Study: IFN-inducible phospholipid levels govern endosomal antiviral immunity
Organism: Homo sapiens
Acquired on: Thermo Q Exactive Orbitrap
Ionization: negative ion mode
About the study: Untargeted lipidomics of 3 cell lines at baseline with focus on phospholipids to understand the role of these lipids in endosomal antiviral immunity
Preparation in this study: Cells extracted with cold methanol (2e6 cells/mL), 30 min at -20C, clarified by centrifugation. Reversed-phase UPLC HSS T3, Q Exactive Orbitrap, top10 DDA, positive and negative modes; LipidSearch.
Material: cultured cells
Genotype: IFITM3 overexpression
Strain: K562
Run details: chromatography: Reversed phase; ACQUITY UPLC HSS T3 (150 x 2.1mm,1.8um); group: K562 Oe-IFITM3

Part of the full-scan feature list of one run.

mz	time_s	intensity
325.313	254	4.2e3
182.093	254	3.9e3
221.130	254	3.8e3
268.943	254	4.2e3
352.980	254	4.0e3
268.237	255	4.1e3
385.261	255	3.9e3
240.059	255	2.7e4
247.033	255	1.8e4
241.057	255	1.8e4
466.971	255	4.2e3
164.083	256	1.5e4
211.098	256	3.9e3
192.111	257	4.4e3
213.067	258	5.6e3
232.966	258	4.8e3
251.134	258	1.2e4
214.153	259	4.0e3
152.071	259	4.0e3
255.248	260	5.2e3
197.082	260	4.0e3
150.067	260	2.0e4
479.303	260	9.1e3
221.130	260	3.7e3
317.891	261	4.7e3
206.094	261	4.5e3
243.125	261	3.9e3
283.249	261	3.7e3
180.067	261	3.8e3
150.067	262	1.9e4
362.166	263	6.9e3
370.952	263	4.2e3
174.002	263	7.1e3
295.139	263	1.1e4
293.180	263	6.0e3
789.551	263	5.6e3
281.213	263	5.5e3
351.121	263	4.4e3
219.139	263	4.0e3
228.161	264	3.7e3
150.067	265	2.0e4
240.910	265	4.5e3
234.126	265	4.2e3
325.313	265	3.8e3
534.987	265	1.6e4
392.978	265	9.2e3
506.991	266	1.3e4
168.002	266	1.0e4
442.995	266	7.3e3
480.988	266	3.8e3
213.016	266	3.7e3
374.246	266	9.7e3
309.281	266	4.3e3
255.248	267	5.8e3
257.926	267	5.1e3
196.895	267	4.3e3
1465.969	267	3.9e3
288.949	268	5.0e3
153.092	268	4.1e3
366.995	269	4.7e3
314.970	270	4.3e3
295.265	270	3.9e3
251.115	270	3.7e3
283.139	271	1.6e4
237.951	271	5.3e3
512.962	271	9.7e3
242.185	271	4.2e3
468.972	271	1.1e4
211.098	271	3.8e3
182.950	273	4.2e3
328.986	273	3.8e3
150.067	273	2.0e4
248.141	274	4.3e3
887.569	274	4.3e3
399.981	275	5.6e3
165.092	275	5.8e3
1265.984	275	5.1e3
203.094	275	4.9e3
437.269	275	3.9e3
385.173	275	3.8e3
240.206	275	3.7e3
481.298	276	5.9e3
255.223	276	4.6e3
231.126	276	4.3e3
250.121	276	3.9e3
152.082	276	3.8e3
242.874	276	3.8e3
439.937	276	3.9e3
166.993	276	3.9e3
355.196	277	4.2e3
1165.990	278	3.8e3
167.144	278	1.1e4
398.983	278	3.7e3
265.218	279	4.7e3
192.911	279	3.8e3
271.193	279	5.4e3
213.067	279	3.7e3
298.248	280	4.9e3
311.136	280	4.3e3
296.901	280	3.9e3
